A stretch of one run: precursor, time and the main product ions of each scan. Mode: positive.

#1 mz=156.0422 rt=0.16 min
156.042 100
113.964 87
72.937 56
131.974 51
90.948 20
74.097 17
132.959 12
130.063 11
108.958 4
115.964 4
102.948 4
132.975 3
114.966 3
74.938 2
73.938 2
150.970 2
151.961 2
133.974 2
96.937 2
95.049 2
126.972 2
56.965 2

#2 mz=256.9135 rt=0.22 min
256.914 100
120.003 19
188.917 6
204.922 4
186.911 3
149.050 3
229.877 3
223.015 2
78.969 2

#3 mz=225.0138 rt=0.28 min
218.984 100
225.012 76
219.985 53
190.989 41
220.982 26
191.990 18
200.973 16
184.996 14
162.994 11
192.987 10
134.999 10
84.960 9
163.995 5
153.010 5
156.975 4
166.098 4
56.965 4
201.975 4
172.954 3
186.995 2
174.985 2
140.035 2

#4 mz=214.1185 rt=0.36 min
214.121 100
82.065 78
196.109 54
70.065 41
114.066 27
72.081 25
168.113 23
56.965 19
84.960 17
152.070 17
55.055 15
101.060 13
176.938 13
127.087 12
182.092 12
86.096 11
140.071 11
169.097 11
110.071 10
145.017 10
115.050 9
128.071 9

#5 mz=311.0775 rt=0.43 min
217.105 100
311.079 15
247.115 10
136.076 10
147.050 6
191.077 3
84.081 2
293.114 2
84.044 2
218.109 2
70.065 2
165.007 2
81.034 1
101.060 1
213.211 1
130.086 1
87.044 1
98.060 1
187.030 1
100.076 1
182.081 1
188.975 1

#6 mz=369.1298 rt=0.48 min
369.126 100
261.131 50
217.105 46
279.060 18
173.079 14
307.091 10
351.110 10
235.035 8
263.067 8
199.095 7
275.111 7
207.055 6
325.029 3
136.076 3
84.081 2
110.071 2
163.028 2
189.046 2
261.066 2
70.065 2
251.103 2
262.135 2

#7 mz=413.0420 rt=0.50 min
207.054 100
233.070 89
163.028 60
369.053 58
251.080 56
189.044 38
413.044 37
261.065 16
287.081 14
305.090 13
119.002 13
181.039 12
145.017 6
100.991 5
137.013 4
315.085 3
217.038 3
95.085 3
97.065 3
56.965 3
136.076 3
133.118 2

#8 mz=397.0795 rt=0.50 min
299.110 100
217.107 47
120.045 16
271.115 9
191.077 9
317.121 7
147.050 6
300.115 4
136.076 4
173.066 2
84.081 1
72.081 1
103.024 1
84.045 1

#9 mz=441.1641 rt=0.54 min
247.049 100
265.060 38
177.043 36
133.017 17
221.070 15
151.028 10
233.070 5
203.059 5
441.166 5
195.054 5
354.044 2
70.065 2
100.027 2
318.671 2
362.313 2
196.249 2
52.978 2
56.965 2

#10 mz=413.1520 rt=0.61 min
413.148 100
261.131 56
305.157 45
217.104 22
243.120 18
279.061 12
351.115 11
395.138 6
323.089 5
173.079 4
315.180 3
207.055 3
245.258 3
306.162 3
82.088 2

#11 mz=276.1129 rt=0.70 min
276.113 100
231.084 56
259.115 13
232.087 9
187.058 6

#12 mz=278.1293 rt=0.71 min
259.115 100
231.076 22
260.119 21
278.127 12
232.080 7
233.089 4
84.081 2
233.068 1
261.122 1
116.070 1
156.102 1

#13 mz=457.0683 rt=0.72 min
277.095 100
233.069 71
207.054 40
251.080 35
163.028 32
457.068 29
413.078 14
189.044 12
217.978 8
267.819 8
174.154 8
169.812 6
98.972 6

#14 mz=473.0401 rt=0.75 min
293.068 100
249.043 38
205.016 11
294.069 9
175.957 7
187.076 6
75.880 5
61.898 5

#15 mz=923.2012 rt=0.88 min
297.092 100
275.111 18
298.096 11
295.075 3
883.530 2

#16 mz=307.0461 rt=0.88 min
249.042 100
307.047 58
205.016 29
219.032 22
179.000 20
193.016 18
222.019 10
263.058 9
116.963 7
148.990 7
134.974 5
192.008 5
250.044 5
261.043 5
185.137 4
130.979 4
235.998 3
160.990 2
203.001 2
223.024 1
248.036 1
176.984 1

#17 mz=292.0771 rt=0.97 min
177.044 100
133.017 69
221.070 65
151.028 42
247.085 28
56.965 25
203.059 20
207.055 20
292.080 20
195.054 19
163.028 16
273.094 15
233.070 14
265.096 12
178.047 9
222.073 9
251.080 8
189.044 8
70.981 7
115.007 7
88.991 6
249.042 6

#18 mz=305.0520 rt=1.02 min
177.043 100
273.095 100
305.055 54
133.017 33
195.054 27
235.085 25
231.084 20
151.028 17
247.048 12
56.965 9
159.033 8
221.069 7
261.064 6
187.058 6
150.055 6
229.069 3
70.981 3
115.006 2
182.118 2
279.075 2
88.991 2
261.091 2

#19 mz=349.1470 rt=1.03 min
349.147 100
275.111 18
217.107 2
154.947 2
223.059 2
165.939 2

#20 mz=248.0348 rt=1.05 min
191.001 100
248.036 11
241.980 10
56.965 4
205.016 3
179.000 3
224.929 2
134.910 2
169.895 2
180.222 2

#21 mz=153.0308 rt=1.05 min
133.033 100
120.026 24
98.013 18
153.031 17
124.028 14
109.959 13
111.020 11
56.965 11
150.992 11
142.039 6
113.036 6
107.960 6
104.031 5
89.007 4
107.018 4
82.018 3
91.023 3
108.961 3
103.039 3
119.036 3
74.975 2
132.981 2

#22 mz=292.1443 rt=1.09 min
259.115 100
292.145 30
260.119 20
273.094 12
274.098 4
177.044 2
233.089 1

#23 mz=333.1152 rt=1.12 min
333.116 100
289.089 6
173.092 5
201.086 5
102.056 4
329.680 3
95.981 3
86.097 3
299.022 3
106.941 2

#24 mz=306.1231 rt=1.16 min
273.095 100
306.124 53
231.084 52
274.098 23
217.105 20
247.116 16
187.058 6
185.135 4
103.040 4
232.090 4
207.055 4
184.979 4
62.079 3

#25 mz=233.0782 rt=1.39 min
233.079 100
74.060 13
205.076 10
149.012 10
86.097 8
95.021 8

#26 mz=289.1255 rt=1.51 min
289.126 100
231.085 13
90.977 4
210.152 3
171.054 3
65.004 2
60.084 2

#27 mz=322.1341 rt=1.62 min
303.141 100
233.070 37
207.054 35
277.096 35
304.145 27
163.028 25
251.080 21
189.044 14
181.038 6
278.100 6
234.072 6
119.002 6
56.965 4
145.017 4
208.057 4
100.991 4
259.086 3
252.084 3
304.178 2
190.047 2
137.012 1
225.066 1

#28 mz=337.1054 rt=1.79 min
337.105 100
234.073 17
234.995 17
253.006 15
233.070 15
252.084 11
163.028 5
216.985 5
251.081 5
210.995 4
277.004 4
278.100 4
205.016 4
177.042 4
293.069 4
249.042 4
56.965 3
193.826 3

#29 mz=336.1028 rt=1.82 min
233.070 100
251.080 60
336.107 56
207.055 43
163.028 34
177.044 33
277.094 28
221.070 25
133.017 22
189.043 19
247.086 17
234.073 15
252.082 11
265.096 9
151.029 9
56.965 9
317.121 9
119.001 8
203.058 8
195.053 6
181.037 5
291.111 5

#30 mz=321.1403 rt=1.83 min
321.143 100
303.141 63
262.134 39
263.136 11
261.131 10
304.144 4

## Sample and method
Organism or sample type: Homo sapiens
Mass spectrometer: Q Exactive
Study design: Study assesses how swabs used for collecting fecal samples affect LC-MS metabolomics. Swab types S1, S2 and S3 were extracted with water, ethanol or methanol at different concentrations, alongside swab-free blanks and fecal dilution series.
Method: C18 RP-UHPLC Q Exactive positive
Swab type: S1
Material: feces
Extract: 90% methanol
Title: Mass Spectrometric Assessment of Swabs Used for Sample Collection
